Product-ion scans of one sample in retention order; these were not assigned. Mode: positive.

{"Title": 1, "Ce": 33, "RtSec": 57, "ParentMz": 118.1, "peaks": [[71.9,100],[118.0,41]]}

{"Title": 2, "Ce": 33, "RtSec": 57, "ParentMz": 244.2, "peaks": [[111.9,100]]}

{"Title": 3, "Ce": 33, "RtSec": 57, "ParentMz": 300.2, "peaks": [[265.0,100],[282.9,29]]}

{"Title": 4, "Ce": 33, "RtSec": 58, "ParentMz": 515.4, "peaks": [[258.2,8],[284.2,13],[297.2,8],[298.3,5],[341.2,100],[342.3,18],[432.3,24],[433.3,5],[458.3,32],[459.4,7],[469.4,21],[470.5,7],[472.4,7],[484.3,5],[497.3,21],[498.3,6]]}

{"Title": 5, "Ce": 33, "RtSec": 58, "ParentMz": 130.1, "peaks": [[82.9,1],[83.9,1],[84.9,14],[111.0,2],[112.0,13],[112.9,1],[130.0,100]]}

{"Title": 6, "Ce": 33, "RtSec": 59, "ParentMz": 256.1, "peaks": [[123.9,100]]}

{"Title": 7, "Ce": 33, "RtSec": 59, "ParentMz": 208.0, "peaks": [[122.9,6],[133.0,28],[134.0,13],[147.1,5],[151.0,14],[160.9,15],[161.9,11],[171.2,7],[172.0,14],[174.9,5],[176.0,15],[179.0,16],[180.0,5],[189.2,100],[190.0,64],[191.1,43],[193.2,9],[207.9,14]]}

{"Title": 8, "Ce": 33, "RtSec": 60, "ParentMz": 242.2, "peaks": [[206.8,4],[224.2,21],[225.1,100]]}

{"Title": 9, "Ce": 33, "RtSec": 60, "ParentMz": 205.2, "peaks": [[130.0,3],[146.0,3],[149.0,10],[159.0,3],[169.1,8],[170.1,31],[186.2,40],[187.1,100],[188.0,8]]}

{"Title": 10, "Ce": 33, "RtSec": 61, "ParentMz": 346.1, "peaks": [[149.0,4],[166.9,100],[175.1,6],[199.2,3],[302.1,7],[327.0,7],[328.0,15],[328.9,88]]}

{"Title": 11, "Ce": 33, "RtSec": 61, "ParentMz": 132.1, "peaks": [[68.9,4],[85.0,1],[86.9,5],[114.0,5],[114.9,1],[131.9,100]]}

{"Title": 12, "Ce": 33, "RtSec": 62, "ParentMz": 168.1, "peaks": [[149.9,100]]}

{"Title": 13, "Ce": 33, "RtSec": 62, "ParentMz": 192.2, "peaks": [[156.1,9],[174.1,100],[175.0,10]]}

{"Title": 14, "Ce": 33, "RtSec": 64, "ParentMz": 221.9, "peaks": [[149.1,100],[151.1,4],[165.0,11],[175.1,5],[176.0,5],[178.2,3],[189.8,5],[193.2,6],[203.1,24],[204.0,46],[205.1,14],[207.2,4],[213.9,3]]}

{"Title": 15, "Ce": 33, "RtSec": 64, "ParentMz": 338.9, "peaks": [[123.8,7],[153.0,6],[169.9,100]]}

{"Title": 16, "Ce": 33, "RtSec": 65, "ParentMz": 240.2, "peaks": [[197.1,100],[198.1,15],[211.1,33],[212.1,5],[223.2,5]]}

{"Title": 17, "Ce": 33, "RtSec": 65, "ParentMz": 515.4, "peaks": [[258.3,7],[284.2,16],[295.3,12],[297.3,6],[298.4,7],[341.3,72],[342.3,12],[432.3,52],[433.4,11],[446.4,5],[458.4,100],[459.3,23],[469.3,15],[472.2,33],[473.4,6],[484.3,8],[497.4,24],[498.5,5]]}

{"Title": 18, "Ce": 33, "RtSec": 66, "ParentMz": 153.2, "peaks": [[106.9,31],[136.0,100]]}

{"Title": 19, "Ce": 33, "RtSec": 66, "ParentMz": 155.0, "peaks": [[107.0,8],[108.0,29],[108.9,22],[136.0,6],[137.0,100],[137.9,68]]}

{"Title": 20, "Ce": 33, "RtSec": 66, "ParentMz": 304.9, "peaks": [[136.1,7],[153.0,100]]}

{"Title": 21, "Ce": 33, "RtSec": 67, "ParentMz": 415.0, "peaks": [[245.1,3],[263.1,100]]}

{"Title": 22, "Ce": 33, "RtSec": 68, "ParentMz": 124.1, "peaks": [[106.9,7],[123.9,100]]}

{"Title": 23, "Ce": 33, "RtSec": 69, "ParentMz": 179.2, "peaks": [[122.0,8],[129.9,6],[148.1,100],[149.0,8],[150.0,4],[162.0,6]]}

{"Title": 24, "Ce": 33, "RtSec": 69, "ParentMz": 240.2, "peaks": [[197.0,100],[198.1,12],[211.1,11],[223.2,4]]}

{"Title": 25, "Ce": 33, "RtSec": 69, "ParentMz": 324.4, "peaks": [[112.1,14],[162.1,18],[163.2,81],[165.4,11],[231.9,10],[241.2,11],[242.4,12],[262.4,16],[263.0,19],[266.4,14],[276.0,12],[277.5,18],[278.9,32],[289.2,10],[297.1,14],[306.2,100],[307.3,81],[317.0,14]]}

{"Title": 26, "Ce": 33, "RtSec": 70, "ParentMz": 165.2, "peaks": [[83.9,5],[85.0,6],[106.0,22],[106.8,42],[121.0,9],[131.1,11],[132.0,15],[133.0,100],[134.1,4]]}

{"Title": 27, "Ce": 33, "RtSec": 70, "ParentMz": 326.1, "peaks": [[163.1,100],[307.2,4]]}

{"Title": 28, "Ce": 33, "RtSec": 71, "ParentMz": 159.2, "peaks": [[118.0,4],[132.1,1],[141.9,1],[143.9,1],[158.9,100]]}

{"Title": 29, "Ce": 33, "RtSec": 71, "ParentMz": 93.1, "peaks": [[92.3,25],[93.3,100]]}

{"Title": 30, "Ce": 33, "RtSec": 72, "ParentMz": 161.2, "peaks": [[105.0,1],[116.9,1],[117.9,5],[119.0,4],[132.0,6],[133.1,14],[134.0,2],[141.9,2],[144.2,3],[161.1,100]]}

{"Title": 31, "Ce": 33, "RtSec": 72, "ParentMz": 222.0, "peaks": [[112.8,10],[169.0,11],[186.9,100],[204.0,7],[204.7,15]]}

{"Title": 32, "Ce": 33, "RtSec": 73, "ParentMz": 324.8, "peaks": [[163.0,100],[279.1,3],[288.7,5],[292.0,77],[293.2,9],[306.3,31],[307.1,19]]}

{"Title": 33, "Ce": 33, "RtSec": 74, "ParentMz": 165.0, "peaks": [[83.9,5],[85.0,6],[106.0,22],[106.9,39],[121.0,9],[131.0,11],[132.0,16],[133.0,100],[134.1,4]]}

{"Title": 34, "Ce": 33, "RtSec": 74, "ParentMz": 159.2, "peaks": [[118.1,3],[132.2,1],[142.1,1],[144.1,1],[159.1,100]]}

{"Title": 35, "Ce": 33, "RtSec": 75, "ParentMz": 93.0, "peaks": [[57.0,6],[74.9,35],[92.8,100]]}

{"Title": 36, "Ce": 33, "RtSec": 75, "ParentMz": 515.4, "peaks": [[341.4,6],[432.4,8],[458.4,11],[469.4,100],[470.4,27],[472.3,4],[497.4,8]]}

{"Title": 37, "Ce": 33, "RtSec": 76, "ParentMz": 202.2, "peaks": [[61.9,7],[101.9,100],[146.0,11]]}

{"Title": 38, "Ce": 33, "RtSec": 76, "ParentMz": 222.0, "peaks": [[113.0,9],[169.0,9],[186.8,100],[204.1,11],[205.0,12]]}

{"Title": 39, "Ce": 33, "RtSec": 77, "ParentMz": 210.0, "peaks": [[174.9,6],[192.9,100]]}

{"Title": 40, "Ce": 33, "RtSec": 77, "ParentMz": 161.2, "peaks": [[86.9,1],[100.0,1],[117.9,5],[119.0,1],[129.1,1],[130.0,1],[133.0,1],[142.1,1],[143.0,1],[144.1,1],[146.0,1],[159.0,1],[161.0,100]]}

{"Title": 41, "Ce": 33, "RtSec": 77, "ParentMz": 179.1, "peaks": [[120.0,4],[130.0,7],[131.9,98],[133.0,9],[148.0,100],[161.0,7],[162.1,5]]}

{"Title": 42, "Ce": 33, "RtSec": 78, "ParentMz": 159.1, "peaks": [[117.9,5],[132.1,2],[141.0,1],[142.1,1],[144.0,1],[159.0,100]]}

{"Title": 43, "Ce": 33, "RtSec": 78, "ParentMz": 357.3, "peaks": [[131.9,5],[179.1,100],[180.1,5]]}

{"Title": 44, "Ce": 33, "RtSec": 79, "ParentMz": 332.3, "peaks": [[152.1,6],[170.0,9],[314.2,100],[315.3,13]]}

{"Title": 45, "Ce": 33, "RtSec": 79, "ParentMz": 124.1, "peaks": [[107.0,100],[123.9,13]]}

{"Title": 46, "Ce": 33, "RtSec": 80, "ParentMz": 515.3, "peaks": [[258.3,4],[284.1,9],[295.3,10],[297.3,5],[298.4,5],[341.3,41],[342.4,8],[432.3,51],[433.4,12],[446.5,4],[458.3,100],[459.4,23],[469.4,8],[472.3,33],[473.3,8],[484.3,5],[497.4,19],[498.5,4]]}

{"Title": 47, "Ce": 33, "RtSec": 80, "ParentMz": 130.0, "peaks": [[83.9,100],[101.9,3],[110.9,4],[130.0,98]]}

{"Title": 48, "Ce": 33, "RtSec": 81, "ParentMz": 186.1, "peaks": [[139.9,21],[168.2,6],[169.1,100]]}

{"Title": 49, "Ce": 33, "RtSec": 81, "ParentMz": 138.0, "peaks": [[121.0,100]]}

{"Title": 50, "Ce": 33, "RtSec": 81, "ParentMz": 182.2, "peaks": [[134.1,4],[136.1,23],[165.1,100]]}

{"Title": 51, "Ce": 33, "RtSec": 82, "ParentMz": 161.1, "peaks": [[80.0,3],[106.9,13],[132.0,100],[144.0,55],[161.0,17]]}

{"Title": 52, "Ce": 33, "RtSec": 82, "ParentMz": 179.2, "peaks": [[119.9,3],[129.9,7],[131.2,4],[131.9,100],[132.9,11],[148.1,7],[161.0,6],[162.1,4]]}

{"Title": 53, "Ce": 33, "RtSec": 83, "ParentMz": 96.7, "peaks": [[95.8,40],[96.9,100]]}

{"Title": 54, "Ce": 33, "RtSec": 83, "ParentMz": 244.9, "peaks": [[112.9,100]]}

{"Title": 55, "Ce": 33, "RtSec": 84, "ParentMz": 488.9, "peaks": [[163.2,6],[245.1,100],[470.2,6]]}

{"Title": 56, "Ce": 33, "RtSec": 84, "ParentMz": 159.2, "peaks": [[118.0,4],[130.1,1],[132.1,1],[140.0,1],[141.0,1],[142.1,1],[144.0,1],[159.0,100]]}

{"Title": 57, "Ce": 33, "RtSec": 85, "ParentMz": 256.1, "peaks": [[238.9,100]]}

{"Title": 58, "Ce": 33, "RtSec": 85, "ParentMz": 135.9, "peaks": [[89.0,13],[107.0,5],[118.9,100],[136.0,44]]}

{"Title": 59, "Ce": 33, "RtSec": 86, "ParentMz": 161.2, "peaks": [[105.8,4],[106.9,27],[118.0,3],[130.0,5],[132.0,7],[144.0,100],[146.1,5],[161.0,11]]}

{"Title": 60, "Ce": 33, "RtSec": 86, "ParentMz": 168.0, "peaks": [[126.0,51],[151.0,100],[168.1,4]]}

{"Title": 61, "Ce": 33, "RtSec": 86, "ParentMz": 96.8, "peaks": [[95.8,37],[96.9,100]]}

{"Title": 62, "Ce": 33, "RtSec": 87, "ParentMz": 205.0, "peaks": [[170.0,3],[186.1,5],[187.1,13],[188.1,100]]}

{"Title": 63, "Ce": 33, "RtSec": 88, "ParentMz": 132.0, "peaks": [[85.8,100],[132.0,4]]}

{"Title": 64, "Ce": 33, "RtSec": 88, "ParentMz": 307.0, "peaks": [[176.1,100]]}

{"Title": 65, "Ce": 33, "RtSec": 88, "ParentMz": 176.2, "peaks": [[130.0,100]]}

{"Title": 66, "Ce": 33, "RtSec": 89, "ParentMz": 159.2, "peaks": [[102.0,1],[117.9,4],[131.0,1],[132.0,2],[140.0,2],[141.1,4],[142.1,2],[144.2,1],[159.0,100]]}

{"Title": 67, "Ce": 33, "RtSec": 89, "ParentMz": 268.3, "peaks": [[135.9,100],[137.1,4]]}

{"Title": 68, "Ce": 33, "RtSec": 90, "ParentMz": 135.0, "peaks": [[89.0,100],[135.0,7]]}

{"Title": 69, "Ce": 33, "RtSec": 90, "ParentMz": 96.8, "peaks": [[96.0,77],[97.0,100]]}

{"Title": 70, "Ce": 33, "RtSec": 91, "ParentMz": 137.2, "peaks": [[89.0,30],[90.0,100]]}

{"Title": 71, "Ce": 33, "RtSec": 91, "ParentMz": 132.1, "peaks": [[85.9,100],[132.0,4]]}

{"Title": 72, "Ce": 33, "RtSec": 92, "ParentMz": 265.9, "peaks": [[132.0,27],[133.0,6],[134.9,24],[136.0,5],[161.0,6],[175.0,5],[175.9,52],[188.1,5],[190.1,59],[219.2,4],[220.2,12],[232.9,5],[234.0,100],[247.2,15],[248.2,9],[249.2,8],[251.2,14],[252.1,18]]}

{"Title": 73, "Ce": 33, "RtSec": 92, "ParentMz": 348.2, "peaks": [[119.0,4],[135.9,100],[137.0,5],[268.1,4],[330.2,32],[331.3,5]]}

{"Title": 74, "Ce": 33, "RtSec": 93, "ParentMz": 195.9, "peaks": [[163.1,21],[164.0,100],[177.0,8],[178.0,6],[179.0,6],[181.6,5]]}

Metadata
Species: Nicotiana tabacum
Method: LC-MS positive ion mode, Thermo LTQ
Material: leaf
Strain: White Burley
Dataset: M-CMV infected Nicotiana tabacum
